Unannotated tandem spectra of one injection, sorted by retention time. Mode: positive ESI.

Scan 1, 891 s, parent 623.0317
  (267.9433 11)
  (269.9376 11)
  (287.9495 14)
  (289.9439 19)
  (290.9255 12)
  (331.9540 20)
  (351.9608 25)
  (373.9613 18)
  (393.9699 42)
  (413.9764 22)
  (415.9698 17)
  (455.9860 37)
  (457.9837 11)
  (475.9925 39)
  (477.9884 59)
  (540.0057 88)
  (558.0172 39)
  (623.0323 100)

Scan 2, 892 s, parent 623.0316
  (269.9363 18)
  (287.9474 12)
  (290.9288 11)
  (311.9458 14)
  (331.9536 23)
  (349.9653 12)
  (351.9601 11)
  (393.9716 33)
  (413.9767 22)
  (415.9727 25)
  (455.9848 32)
  (457.9816 13)
  (475.9945 26)
  (477.9890 56)
  (540.0066 91)
  (541.0036 14)
  (558.0157 21)
  (623.0312 100)

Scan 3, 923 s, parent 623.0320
  (247.9324 22)
  (274.9331 17)
  (289.9417 13)
  (290.9277 14)
  (331.9540 42)
  (351.9582 23)
  (353.9555 21)
  (393.9721 32)
  (395.9658 14)
  (411.9806 13)
  (413.9770 30)
  (415.9736 28)
  (455.9873 38)
  (475.9942 40)
  (477.9906 44)
  (540.0070 97)
  (558.0178 55)
  (623.0328 100)

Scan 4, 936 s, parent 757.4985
  (124.9992 14)
  (184.0740 100)
  (185.0750 5)
  (757.5043 8)

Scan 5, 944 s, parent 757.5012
  (125.0029 5)
  (184.0732 100)
  (185.0761 6)
  (565.5167 3)
  (617.5544 4)
  (757.4903 4)

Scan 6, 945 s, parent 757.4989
  (125.0020 5)
  (184.0739 100)
  (185.0779 5)
  (565.5076 5)
  (757.4948 5)

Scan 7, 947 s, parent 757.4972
  (124.9990 3)
  (184.0740 100)
  (195.0018 5)
  (564.4993 3)
  (757.5030 7)

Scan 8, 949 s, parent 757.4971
  (125.0003 6)
  (184.0746 100)
  (185.0752 4)
  (195.0014 4)
  (563.5038 4)
  (564.5093 5)
  (757.5011 5)

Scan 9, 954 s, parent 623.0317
  (212.9174 11)
  (269.9337 13)
  (287.9493 10)
  (289.9434 11)
  (290.9291 11)
  (331.9482 13)
  (373.9697 15)
  (393.9705 49)
  (413.9760 43)
  (415.9707 23)
  (455.9897 31)
  (475.9925 39)
  (477.9908 38)
  (540.0056 89)
  (541.0085 14)
  (558.0134 31)
  (559.0144 11)
  (623.0302 100)

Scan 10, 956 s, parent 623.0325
  (290.9268 13)
  (331.9513 24)
  (333.9479 12)
  (349.9668 12)
  (351.9589 18)
  (353.9550 14)
  (373.9679 17)
  (393.9716 41)
  (413.9773 17)
  (415.9698 19)
  (455.9888 25)
  (457.9821 12)
  (475.9930 29)
  (477.9887 48)
  (540.0053 90)
  (541.0089 25)
  (558.0186 48)
  (623.0309 100)

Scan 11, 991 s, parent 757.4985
  (184.0730 100)
  (195.0022 10)
  (564.5019 5)
  (565.5162 4)
  (617.5465 4)
  (757.5020 7)

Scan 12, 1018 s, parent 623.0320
  (115.0852 31)
  (116.0683 15)
  (269.9334 14)
  (292.9370 15)
  (331.9525 22)
  (333.9456 13)
  (351.9611 16)
  (393.9705 43)
  (413.9785 25)
  (415.9736 15)
  (455.9886 31)
  (457.9857 16)
  (475.9925 18)
  (477.9904 41)
  (494.0031 13)
  (540.0061 78)
  (558.0161 45)
  (623.0329 100)

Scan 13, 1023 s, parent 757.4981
  (184.0735 100)
  (185.0747 14)
  (195.0004 7)

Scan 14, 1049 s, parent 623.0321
  (269.9376 10)
  (288.9305 9)
  (289.9427 11)
  (331.9532 25)
  (333.9479 13)
  (351.9603 21)
  (373.9618 10)
  (393.9710 35)
  (413.9762 23)
  (415.9702 26)
  (455.9852 27)
  (457.9861 10)
  (475.9921 34)
  (477.9883 53)
  (540.0059 72)
  (541.0102 10)
  (558.0170 36)
  (623.0308 100)

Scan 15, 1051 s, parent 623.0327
  (247.9345 16)
  (269.9368 19)
  (289.9416 18)
  (331.9532 23)
  (351.9608 20)
  (353.9543 14)
  (393.9700 51)
  (395.9635 17)
  (413.9789 31)
  (415.9736 24)
  (455.9853 38)
  (475.9931 50)
  (477.0004 16)
  (477.9894 61)
  (540.0048 100)
  (541.0073 20)
  (558.0145 45)
  (623.0298 97)

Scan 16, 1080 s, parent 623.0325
  (267.9419 11)
  (269.9360 10)
  (274.9317 12)
  (289.9415 18)
  (290.9282 11)
  (331.9545 23)
  (351.9599 26)
  (373.9657 15)
  (393.9724 23)
  (413.9736 16)
  (415.9739 19)
  (455.9861 29)
  (475.9961 30)
  (477.9891 46)
  (540.0065 81)
  (541.0101 10)
  (558.0170 51)
  (623.0318 100)

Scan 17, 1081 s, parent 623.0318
  (269.9366 11)
  (289.9422 14)
  (290.9257 13)
  (331.9536 24)
  (351.9598 10)
  (353.9551 11)
  (393.9714 27)
  (395.9686 12)
  (413.9750 29)
  (415.9709 23)
  (455.9881 30)
  (457.9818 10)
  (475.9929 35)
  (477.9888 59)
  (540.0050 100)
  (541.0118 14)
  (558.0156 40)
  (623.0316 76)

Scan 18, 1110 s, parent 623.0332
  (204.9743 10)
  (269.9355 9)
  (289.9452 11)
  (331.9531 22)
  (351.9587 18)
  (371.9651 11)
  (373.9694 11)
  (393.9693 31)
  (395.9678 10)
  (413.9778 22)
  (415.9713 20)
  (455.9868 31)
  (475.9930 29)
  (477.9899 44)
  (540.0086 73)
  (541.0067 24)
  (558.0168 36)
  (623.0323 100)

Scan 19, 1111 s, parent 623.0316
  (269.9377 14)
  (287.9466 10)
  (289.9414 14)
  (290.9264 11)
  (311.9482 8)
  (331.9524 15)
  (333.9510 10)
  (351.9598 9)
  (393.9707 33)
  (413.9751 21)
  (415.9724 15)
  (455.9853 23)
  (475.9964 31)
  (477.9912 32)
  (540.0066 100)
  (541.0060 9)
  (558.0161 25)
  (623.0305 92)

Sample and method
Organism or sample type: Achromobacter
Instrument: maXis
Study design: Microbial isolates from cystic fibrosis lungs (Pseudomonas, Stenotrophomonas, Achromobacter) were profiled by LC-MS. Runs include cultures on different media, with no defined treatment comparison.
Sample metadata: health: cystic fibrosis lung isolate; material: bacterial culture; medium: LB
Data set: MicrobialIsolates CFlungs
